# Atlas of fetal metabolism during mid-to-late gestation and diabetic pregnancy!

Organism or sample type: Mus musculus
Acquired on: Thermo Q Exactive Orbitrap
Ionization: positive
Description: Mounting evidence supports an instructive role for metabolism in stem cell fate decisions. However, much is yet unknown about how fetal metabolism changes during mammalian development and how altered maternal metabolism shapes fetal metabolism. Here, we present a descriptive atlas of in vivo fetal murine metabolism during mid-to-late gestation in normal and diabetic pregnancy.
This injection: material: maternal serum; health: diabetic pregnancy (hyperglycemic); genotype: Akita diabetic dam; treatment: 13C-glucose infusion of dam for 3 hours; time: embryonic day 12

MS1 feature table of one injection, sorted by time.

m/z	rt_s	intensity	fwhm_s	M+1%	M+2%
300.909	962	6.5e3	25	-	-
400.855	962	5.5e3	25	-	-
200.950	962	4.8e3	14	-	-
252.024	962	4.6e3	21	-	-
186.911	966	3.4e4	38	-	-
250.891	966	3.2e4	28	-	-
226.904	966	2.8e4	24	-	-
340.040	966	1.5e4	49	-	-
204.922	966	1.4e4	35	-	-
402.014	966	1.3e4	17	-	-
284.919	966	1.3e4	28	-	-
328.909	966	1.3e4	24	-	-
306.927	966	1.2e4	35	-	-
384.878	966	9.6e3	25	-	-
310.911	966	9.5e3	28	-	-
490.868	966	8.9e3	25	-	-
424.022	966	7.8e3	28	-	-
225.967	966	7.7e3	42	-	-
692.820	966	6.1e3	14	-	-
290.909	966	5.3e3	21	-	-
204.912	966	4.3e3	25	-	-
212.126	969	2.1e4	41	-	-
266.896	969	1.9e4	17	-	-
362.022	969	1.7e4	35	-	-
145.018	969	1.3e4	94	-	-
542.855	969	1.2e4	14	-	-
163.029	969	1.1e4	105	-	-
306.901	969	1.0e4	14	-	-
356.854	969	9.9e3	14	-	-
396.873	969	9.8e3	17	-	-
270.893	969	9.3e3	21	-	-
331.930	969	7.4e3	14	-	-
356.896	972	2.4e4	13	-	-
444.848	972	1.6e4	17	-	-
144.065	972	1.5e4	34	-	-
506.849	972	9.1e3	20	-	-
612.811	972	7.7e3	24	-	-
253.179	972	6.3e3	196	-	-
150.112	976	1.1e4	292	-	-
142.005	979	3.3e4	69	-	-
853.791	986	7.1e4	26	-	-
842.800	989	1.1e5	30	-	-
769.808	989	8.9e4	26	-	-
926.782	989	7.4e4	26	-	-
256.058	989	6.3e4	132	-	-
212.032	989	4.4e4	23	-	-
979.764	989	4.3e4	23	-	-
957.784	989	4.1e4	17	-	-
707.807	989	3.2e4	17	-	-
780.800	989	3.2e4	26	-	-
70.315	989	3.1e4	13	-	-
166.974	989	2.4e4	23	-	-
969.274	989	2.3e4	13	154	-
801.310	989	2.1e4	16	-	-
137.132	989	2.0e4	385	-	-
959.753	989	1.6e4	13	-	-
705.836	992	1.6e5	26	-	-
758.818	992	1.4e5	30	19	-
747.827	992	1.0e5	26	-	-
811.800	992	8.1e4	30	-	-
168.916	992	7.3e4	23	-	-
895.782	992	6.3e4	23	-	-
831.809	992	5.8e4	30	-	-
696.818	992	4.7e4	33	-	-
209.972	992	4.4e4	23	-	-
675.337	992	3.9e4	26	101	-
665.818	992	3.8e4	17	-	-
664.346	992	3.4e4	16	-	-
475.872	992	3.2e4	20	-	-
100.076	992	2.8e4	398	-	-
623.826	992	2.5e4	26	-	-
539.845	992	2.4e4	16	-	-
128.968	996	3.9e5	23	-	-
884.791	996	3.6e5	26	13	-
169.003	996	2.7e5	23	-	-
128.913	996	2.6e5	23	-	-
168.887	996	2.4e5	29	-	-
128.973	996	2.0e5	30	-	-
621.854	996	2.0e5	20	-	-
674.836	996	2.0e5	26	20	-
486.837	996	1.9e5	23	-	-
168.938	996	1.9e5	33	-	-
168.968	996	1.7e5	30	-	-
663.845	996	1.6e5	23	-	-
906.773	996	1.3e5	23	-	-
685.827	996	1.2e5	26	-	-
601.845	996	1.2e5	20	-	-
235.012	996	1.0e5	29	-	-
727.818	996	9.9e4	26	-	-
559.854	996	9.9e4	20	-	-
789.818	996	9.6e4	23	-	-
643.836	996	9.6e4	26	-	-
760.791	996	9.1e4	23	-	-
234.954	996	8.0e4	29	-	-
140.971	996	8.0e4	71	-	-
128.961	996	7.9e4	23	-	-
537.872	996	7.3e4	16	-	-
517.864	996	7.3e4	20	-	-
297.051	996	6.5e4	20	-	-
314.901	996	6.3e4	20	-	-
296.900	996	6.2e4	23	-	-
506.872	996	5.9e4	16	-	-
275.031	996	5.3e4	23	-	-
206.943	996	5.3e4	50	-	-
873.800	996	4.9e4	23	-	-
234.907	996	4.9e4	16	-	-
528.853	996	4.8e4	20	-	-
706.338	996	4.6e4	13	-	-
622.356	996	4.4e4	13	-	-
296.969	996	4.2e4	26	-	-
274.955	996	4.2e4	17	-	-
319.052	996	4.0e4	13	-	-
398.883	996	4.0e4	20	-	-
633.346	996	3.9e4	16	-	-
612.836	996	3.8e4	20	-	-
658.770	996	3.7e4	20	-	-
717.328	996	3.1e4	30	-	-
854.292	996	3.0e4	20	-	-
107.001	996	2.8e4	13	-	-
455.863	996	2.7e4	20	-	-
738.809	999	2.9e5	23	11	-
592.827	999	2.9e5	23	-	-
676.809	999	2.6e5	23	-	-
552.809	999	2.1e5	23	-	-
862.809	999	2.0e5	23	-	-
530.827	999	1.9e5	23	-	-
822.791	999	1.8e5	23	-	-
968.773	999	1.7e5	30	21	-
590.854	999	1.6e5	23	-	-
614.809	999	1.6e5	26	-	-
946.792	999	1.4e5	23	-	-
128.960	999	1.4e5	29	-	-
579.863	999	1.3e5	20	-	-
636.791	999	1.0e5	23	-	-
168.975	999	8.5e4	20	-	-
484.894	999	8.1e4	33	-	-
190.953	999	8.0e4	29	-	-
168.955	999	6.6e4	26	-	-
720.773	999	5.9e4	23	-	-
296.781	999	5.4e4	26	-	-
70.316	999	5.1e4	13	-	-
592.800	999	5.1e4	23	-	-
296.932	999	4.4e4	20	-	-
804.755	999	4.3e4	23	-	-
79.647	999	4.3e4	16	-	-
77.204	999	4.0e4	17	-	-
318.748	999	3.8e4	20	-	-
88.978	999	2.9e4	16	-	-
644.337	999	2.3e4	20	-	-
211.951	1002	1.7e5	23	-	-
640.832	1002	1.6e5	13	-	-
698.792	1002	1.6e5	26	-	-
598.841	1002	1.4e5	13	-	-
629.841	1002	1.3e5	13	-	-
671.832	1002	1.3e5	13	-	-
724.814	1002	1.2e5	13	-	-
234.878	1002	1.1e5	29	-	-
713.823	1002	9.5e4	16	-	-
782.774	1002	9.4e4	23	-	-
651.823	1002	9.3e4	13	-	-
587.850	1002	8.8e4	13	-	-
317.915	1002	6.2e4	20	-	-
735.805	1002	6.0e4	10	-	-
892.777	1002	5.5e4	17	-	-
127.969	1002	5.3e4	26	-	-
934.769	1002	4.2e4	13	-	-
816.783	1005	3.8e5	16	-	-
670.801	1005	3.5e5	16	-	-
794.802	1005	2.8e5	16	-	-
128.991	1005	2.5e5	23	-	-
105.042	1005	2.5e5	33	-	-
754.783	1005	2.4e5	13	-	-
147.998	1005	2.3e5	36	-	-
900.766	1005	2.2e5	13	-	-
692.782	1005	2.0e5	16	-	-
608.800	1005	1.9e5	16	-	-
128.933	1005	1.6e5	26	-	-
606.828	1005	1.4e5	13	-	-
682.823	1005	1.3e5	13	-	-
502.811	1005	1.3e5	16	-	-
568.782	1005	1.3e5	13	-	-
838.764	1005	1.2e5	16	-	-
714.766	1005	1.2e5	16	-	-
630.784	1005	1.2e5	20	-	-
546.801	1005	1.1e5	16	-	-
679.819	1005	1.1e5	13	-	-
168.951	1005	1.0e5	29	-	-
556.850	1005	9.8e4	13	-	-
922.746	1005	9.2e4	16	-	-
128.945	1005	8.9e4	29	-	-
878.784	1005	8.4e4	13	-	-
962.764	1005	7.6e4	13	-	-
652.764	1005	7.6e4	13	-	-
104.008	1005	7.2e4	29	-	-
650.819	1005	7.0e4	13	-	-
595.837	1005	6.4e4	13	-	-
504.836	1005	6.1e4	13	-	-
234.959	1005	5.2e4	20	-	-
128.970	1009	3.2e5	19	-	-
144.908	1009	3.2e5	16	-	-
748.774	1009	3.0e5	16	-	-
524.819	1009	2.9e5	16	-	-
832.757	1009	2.0e5	16	-	-
916.739	1009	1.8e5	13	-	-
770.757	1009	1.4e5	16	-	-
810.775	1009	1.3e5	16	-	-
144.932	1009	1.3e5	19	-	-
184.986	1009	1.3e5	19	-	-
168.971	1009	1.2e5	23	-	-
854.738	1009	1.0e5	13	-	-
656.806	1009	8.0e4	13	-	-
645.815	1009	8.0e4	13	-	-
798.750	1009	6.9e4	16	-	-
572.824	1009	6.7e4	13	-	-
420.853	1009	6.5e4	13	-	-
144.903	1009	4.9e4	19	-	-
124.097	1009	3.4e4	690	-	-
518.811	1012	3.5e5	19	-	-
412.821	1012	3.4e5	19	-	-
726.793	1012	3.0e5	16	-	-
602.793	1012	2.7e5	16	-	-
224.912	1012	2.6e5	23	-	-
456.811	1012	2.6e5	19	-	-
478.792	1012	2.5e5	16	-	-
686.775	1012	2.5e5	16	-	-
540.793	1012	1.7e5	20	-	-
702.749	1012	1.5e5	16	-	-
848.731	1012	1.4e5	13	-	-
708.756	1012	1.3e5	16	-	-
932.714	1012	1.1e5	13	-	-
582.810	1012	9.9e4	16	-	-
374.826	1012	9.6e4	16	-	-
624.774	1012	9.0e4	13	-	-
498.827	1012	8.5e4	16	-	-
562.775	1012	7.9e4	19	-	-
646.758	1012	7.7e4	16	-	-
270.899	1012	7.3e4	16	-	-
730.740	1012	7.2e4	13	-	-
724.731	1012	6.8e4	13	-	-
250.932	1012	6.6e4	33	-	-
644.810	1012	6.0e4	13	-	-
728.791	1012	5.5e4	13	-	-
662.731	1012	4.8e4	13	-	-
284.875	1015	3.4e5	19	-	-
680.767	1015	3.0e5	13	-	-
144.882	1015	2.6e5	23	-	-
658.785	1015	2.6e5	16	-	-
144.921	1015	2.4e5	19	-	-
764.749	1015	2.3e5	16	-	-
144.922	1015	2.1e5	16	-	-
534.784	1015	2.1e5	16	-	-
428.796	1015	1.7e5	16	-	-
742.766	1015	1.7e5	16	-	-
414.844	1015	1.7e5	16	-	-
780.722	1015	1.6e5	13	-	-
494.766	1015	1.6e5	13	-	-
472.785	1015	1.6e5	16	-	-
618.767	1015	1.4e5	13	-	-
392.863	1015	1.2e5	16	-	-
184.892	1015	1.1e5	26	-	-
598.783	1015	1.0e5	16	-	-
184.911	1015	9.9e4	16	-	-
556.766	1015	9.7e4	13	-	-
112.980	1015	9.6e4	19	-	-
476.845	1015	8.1e4	16	-	-
640.749	1015	7.6e4	13	-	-
578.750	1015	6.4e4	13	-	-
184.944	1015	5.2e4	16	-	-
452.800	1015	5.0e4	13	-	-
152.972	1015	4.4e4	16	-	-
490.821	1018	3.9e5	19	-	-
388.802	1018	3.5e5	19	-	-
512.803	1018	3.5e5	16	-	-
612.759	1018	3.4e5	16	-	-
80.954	1018	3.3e5	26	-	-
144.974	1018	2.6e5	26	-	-
450.802	1018	2.3e5	16	-	-
696.740	1018	2.1e5	16	-	-
674.759	1018	1.8e5	16	-	-
144.945	1018	1.8e5	23	-	-
430.818	1018	1.7e5	19	-	-
324.829	1018	1.7e5	19	-	-
368.818	1018	1.6e5	19	-	-
144.939	1018	1.1e5	13	-	-
550.758	1018	1.1e5	16	-	-
758.740	1018	1.1e5	13	-	-
144.951	1018	9.2e4	23	-	-
634.741	1018	8.6e4	13	-	-
492.819	1018	8.2e4	16	-	-
734.696	1018	8.0e4	13	-	-
514.801	1018	8.0e4	16	-	-
510.740	1018	7.5e4	13	-	-
390.800	1018	7.1e4	13	-	-
698.739	1018	7.0e4	13	-	-
240.886	1018	6.3e4	20	-	-
144.913	1018	4.1e4	23	-	-
162.876	1018	3.6e4	20	-	-
204.889	1018	3.3e4	13	-	-
528.777	1022	2.7e5	20	-	-
160.878	1022	2.7e5	23	-	-
160.848	1022	2.1e5	20	-	-
160.922	1022	1.9e5	19	-	-
712.714	1022	1.7e5	13	-	-
466.776	1022	1.6e5	20	-	-
404.776	1022	1.6e5	17	-	-
164.897	1022	1.3e5	26	-	-
614.757	1022	1.0e5	16	-	-
796.696	1022	9.8e4	13	-	-
774.714	1022	9.6e4	13	-	-
444.769	1022	9.3e4	16	-	-
408.837	1022	9.3e4	20	-	-
488.758	1022	9.3e4	16	-	-
300.849	1022	9.0e4	20	-	-
124.943	1022	9.0e4	26	-	-
812.670	1022	8.9e4	13	-	-
160.915	1022	7.8e4	13	-	-
160.892	1022	7.1e4	23	-	-
530.775	1022	7.1e4	17	-	-
650.714	1022	6.9e4	13	-	-
160.928	1022	6.8e4	20	-	-
692.731	1022	6.0e4	13	-	-
676.757	1022	5.6e4	13	-	-
136.021	1022	4.8e4	193	-	-
896.651	1022	4.6e4	16	-	-
460.742	1022	4.6e4	13	-	-
286.835	1022	3.9e4	13	-	-
160.885	1022	3.6e4	23	-	-
162.843	1022	3.3e4	17	-	-
162.921	1022	3.2e4	17	-	-
156.945	1022	2.8e4	20	-	-
544.751	1025	2.5e5	17	-	-
628.733	1025	2.5e5	17	-	-
446.792	1025	2.2e5	20	-	-
608.749	1025	2.2e5	17	-	-
222.901	1025	1.6e5	20	-	-
728.688	1025	1.5e5	17	-	-
384.792	1025	1.5e5	20	-	-
690.732	1025	1.5e5	17	-	-
340.803	1025	1.3e5	20	-	-
482.750	1025	1.2e5	17	-	-
508.793	1025	1.2e5	20	-	-
630.731	1025	9.3e4	17	-	-
790.688	1025	8.0e4	17	-	-
566.732	1025	7.9e4	13	-	-
730.686	1025	7.0e4	24	-	-
504.732	1025	6.7e4	13	-	-
766.643	1025	5.7e4	13	-	-
666.688	1025	5.2e4	17	-	-
750.669	1025	4.5e4	13	-	-
610.748	1025	3.6e4	13	-	-
216.831	1025	3.5e4	20	-	-
422.748	1025	3.0e4	17	-	-
162.954	1025	2.8e4	13	-	-
238.890	1025	2.7e4	20	-	-
354.778	1028	2.9e5	17	-	-
644.706	1028	2.8e5	17	10	45
79.990	1028	2.7e5	36	-	-
160.924	1028	2.2e5	20	-	-
560.724	1028	2.1e5	17	17	43
176.902	1028	2.0e5	17	-	-
160.845	1028	1.8e5	13	-	-
524.767	1028	1.8e5	17	-	-
706.706	1028	1.6e5	20	-	-
400.766	1028	1.4e5	17	-	-
176.936	1028	1.4e5	17	-	-
744.662	1028	1.4e5	17	-	-
356.776	1028	1.1e5	17	-	-
806.662	1028	1.0e5	17	-	-
420.750	1028	1.0e5	20	-	-
546.749	1028	9.3e4	17	-	-
94.954	1028	8.7e4	24	-	-
160.881	1028	8.5e4	26	-	-
844.618	1028	8.3e4	13	-	-
708.704	1028	7.7e4	13	-	-
746.660	1028	7.5e4	17	-	-
582.706	1028	7.3e4	17	-	-
302.808	1028	7.2e4	17	-	-
160.888	1028	6.8e4	17	-	-
626.723	1028	6.7e4	17	-	-
828.643	1028	6.4e4	13	-	-
436.724	1028	6.0e4	13	-	-
782.617	1028	5.8e4	13	-	-
220.863	1028	5.6e4	20	-	-
808.661	1028	5.4e4	13	-	-
928.601	1028	5.3e4	13	-	-
846.615	1028	4.8e4	13	-	-
364.808	1028	4.6e4	17	-	-
464.764	1028	3.8e4	13	-	-
520.706	1028	3.8e4	17	-	-
830.641	1028	3.5e4	13	-	-
81.988	1028	3.5e4	33	-	-
584.704	1028	3.4e4	13	-	-
526.766	1028	3.2e4	13	-	-
664.677	1028	2.9e4	17	-	-
178.935	1028	2.7e4	20	-	-
583.737	1028	2.6e4	17	-	-
684.660	1028	2.5e4	13	-	-
726.679	1028	2.2e4	20	-	-
124.087	1028	2.1e4	157	-	-
538.742	1031	3.7e5	17	-	-
